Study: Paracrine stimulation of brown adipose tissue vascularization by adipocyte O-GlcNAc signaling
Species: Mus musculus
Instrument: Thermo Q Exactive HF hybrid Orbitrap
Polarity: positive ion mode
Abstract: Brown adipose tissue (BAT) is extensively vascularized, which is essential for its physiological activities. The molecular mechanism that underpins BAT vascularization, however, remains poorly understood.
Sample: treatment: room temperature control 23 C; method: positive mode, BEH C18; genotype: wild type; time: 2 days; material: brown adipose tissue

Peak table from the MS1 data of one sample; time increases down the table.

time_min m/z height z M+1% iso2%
0.59 650.851 6.3e5 - - -
0.59 562.962 6.1e5 - - -
0.59 802.799 5.8e5 - - -
0.59 494.975 5.4e5 - - -
0.59 498.902 5.2e5 - - -
0.59 718.838 4.5e5 - - -
0.59 578.936 4.1e5 - - -
0.59 268.163 4.1e5 - - -
0.59 426.987 3.9e5 - - -
0.59 284.002 3.8e5 - - -
0.59 374.973 3.8e5 - - -
0.59 352.125 3.3e5 - - -
0.59 268.028 3.2e5 - - -
0.59 510.949 3.2e5 - - -
0.59 786.825 3.0e5 - - -
0.59 566.889 3.0e5 - - -
0.59 290.847 4.9e6 - - -
0.59 124.923 4.8e6 - - -
0.59 206.886 4.4e6 - - -
0.59 235.057 3.9e6 1 6 -
0.59 494.810 3.8e6 - - -
0.59 546.824 3.2e6 - - -
0.59 426.822 3.0e6 - - -
0.59 530.850 3.0e6 - - -
0.59 614.810 2.4e6 - - -
0.59 598.837 2.0e6 - - -
0.59 562.797 2.0e6 - - -
0.59 251.031 2.0e6 - - -
0.59 630.785 1.6e6 - - -
0.59 358.835 1.6e6 - - -
0.59 292.845 1.6e6 - - -
0.59 682.798 1.5e6 1 19 20
0.59 84.911 1.5e6 - - -
0.59 666.825 1.3e6 1 10 -
0.59 192.910 1.3e6 - - -
0.59 750.785 1.2e6 - - -
0.59 698.772 1.2e6 - - -
0.59 194.033 1.1e6 - - -
0.59 734.812 1.1e6 - - -
0.59 766.759 1.1e6 - - -
0.59 208.884 1.0e6 - - -
0.59 344.859 1.0e6 - - -
0.59 510.784 9.4e5 - - -
0.59 496.808 9.3e5 - - -
0.59 371.032 9.2e5 - - -
0.59 782.733 8.3e5 - - -
0.59 162.124 8.2e5 - - -
0.59 818.773 8.1e5 - - -
0.59 428.820 7.6e5 - - -
0.59 387.006 7.6e5 - - -
0.59 834.748 7.3e5 - - -
0.59 86.909 7.1e5 - - -
0.59 714.746 6.6e5 - - -
0.59 351.989 6.5e5 - - -
0.59 578.771 6.4e5 - - -
0.59 548.822 6.2e5 - - -
0.59 646.759 6.1e5 - - -
0.59 303.044 6.1e5 - - -
0.59 442.796 5.6e5 - - -
0.59 616.808 5.5e5 - - -
0.59 108.949 5.3e5 - - -
0.59 231.989 5.3e5 - - -
0.59 564.795 5.3e5 - - -
0.59 902.735 4.9e5 - - -
0.59 287.070 4.7e5 - - -
0.59 367.963 4.6e5 - - -
0.59 176.936 4.6e5 - - -
0.59 886.760 4.4e5 - - -
0.59 319.018 4.2e5 - - -
0.59 532.847 4.2e5 - - -
0.59 278.870 3.9e5 - - -
0.59 632.782 3.7e5 - - -
0.59 355.058 3.6e5 - - -
0.59 870.786 3.1e5 - - -
0.59 512.782 3.0e5 - - -
0.59 439.019 3.0e5 - - -
0.60 197.101 3.5e6 1 6 -
0.60 123.594 3.0e6 - - -
0.60 176.116 6.3e5 - - -
0.60 124.096 4.1e5 - - -
0.60 229.155 4.0e5 - - -
0.60 522.981 4.0e5 - - -
0.61 207.207 4.4e6 - - -
0.61 102.092 4.1e6 - - -
0.61 90.055 2.5e6 - - -
0.61 262.069 5.0e5 - - -
0.61 103.814 3.4e5 - - -
0.62 201.934 2.8e6 - - -
0.62 200.069 2.6e6 - - -
0.62 133.060 2.3e6 - - -
0.62 110.071 1.2e6 - - -
0.62 179.982 5.2e5 - - -
0.62 271.104 4.7e5 - - -
0.62 104.401 3.1e5 - - -
0.63 383.116 4.1e6 - - -
0.63 238.045 2.7e6 - - -
0.63 206.056 2.4e6 - - -
0.63 88.039 2.1e6 - - -
0.63 222.029 1.7e6 - - -
0.63 173.043 1.6e6 - - -
0.63 345.078 1.5e6 - - -
0.63 137.071 1.4e6 - - -
0.63 254.019 1.3e6 - - -
0.63 171.017 1.2e6 - - -
0.63 189.135 7.8e5 - - -
0.63 138.600 7.7e5 - - -
0.63 435.989 6.8e5 - - -
0.63 331.070 6.3e5 - - -
0.63 414.038 5.3e5 - - -
0.63 224.113 4.5e5 - - -
0.63 290.146 4.1e5 - - -
0.63 488.075 3.6e5 - - -
0.63 133.561 3.0e5 - - -
0.64 272.089 4.7e6 - - -
0.64 398.033 4.4e6 - - -
0.64 231.065 3.5e6 - - -
0.64 523.049 3.0e6 - - -
0.64 273.019 2.6e6 - - -
0.64 201.054 1.9e6 - - -
0.64 163.110 1.7e6 - - -
0.64 773.077 1.7e6 - - -
0.64 539.023 1.6e6 - - -
0.64 256.103 1.4e6 - - -
0.64 160.097 1.2e6 - - -
0.64 101.071 1.1e6 - - -
0.64 414.007 1.0e6 - - -
0.64 276.108 9.6e5 - - -
0.64 267.041 9.2e5 - - -
0.64 481.094 9.0e5 - - -
0.64 626.081 8.6e5 - - -
0.64 87.055 8.1e5 - - -
0.64 522.121 6.3e5 - - -
0.64 525.044 5.9e5 - - -
0.64 465.099 5.8e5 - - -
0.64 142.048 5.7e5 - - -
0.64 127.022 5.7e5 - - -
0.64 400.029 5.5e5 - - -
0.64 303.948 5.0e5 - - -
0.64 239.106 4.9e5 - - -
0.64 389.132 4.1e5 - - -
0.64 127.019 3.0e5 - - -
0.65 215.070 4.8e6 1 7 15
0.65 114.066 4.7e6 - - -
0.65 291.130 4.4e6 1 10 -
0.65 74.060 3.9e6 - - -
0.65 159.077 2.8e6 - - -
0.65 245.080 2.8e6 - - -
0.65 181.071 1.7e6 - - -
0.65 376.051 1.6e6 - - -
0.65 501.067 1.4e6 - - -
0.65 328.067 1.4e6 - - -
0.65 270.118 9.9e5 - - -
0.65 170.043 9.3e5 - - -
0.65 270.064 9.2e5 - - -
0.65 335.135 8.8e5 - - -
0.65 191.067 8.6e5 - - -
0.65 198.053 8.3e5 - - -
0.65 648.120 8.1e5 - - -
0.65 495.110 7.8e5 - - -
0.65 248.088 7.6e5 - - -
0.65 81.034 7.5e5 - - -
0.65 306.085 6.2e5 - - -
0.65 235.042 5.9e5 - - -
0.65 108.012 5.9e5 - - -
0.65 517.071 5.7e5 - - -
0.65 259.107 5.3e5 - - -
0.65 591.108 5.2e5 - - -
0.65 405.107 5.0e5 - - -
0.65 85.048 4.8e5 - - -
0.65 466.093 4.5e5 - - -
0.65 290.100 3.9e5 - - -
0.65 180.506 3.8e5 - - -
0.65 112.023 3.5e5 - - -
0.65 642.085 3.4e5 - - -
0.65 428.963 3.1e5 - - -
0.65 341.078 3.0e5 - - -
0.66 166.053 4.4e6 - - -
0.66 259.059 2.8e6 - - -
0.66 235.165 2.6e6 - - -
0.66 140.068 2.4e6 - - -
0.66 273.075 2.4e6 - - -
0.66 219.171 2.2e6 - - -
0.66 523.105 2.1e6 - - -
0.66 262.103 1.6e6 - - -
0.66 288.075 1.4e6 - - -
0.66 156.042 1.4e6 - - -
0.66 309.202 1.2e6 - - -
0.66 309.129 1.2e6 - - -
0.66 252.108 1.1e6 - - -
0.66 109.029 1.0e6 - - -
0.66 234.097 7.5e5 - - -
0.66 509.089 7.5e5 - - -
0.66 263.196 7.4e5 - - -
0.66 198.098 6.9e5 - - -
0.66 177.087 6.5e5 - - -
0.66 484.012 6.0e5 - - -
0.66 174.113 5.9e5 - - -
0.66 163.060 4.7e5 - - -
0.66 149.058 4.7e5 - - -
0.66 234.109 4.4e5 - - -
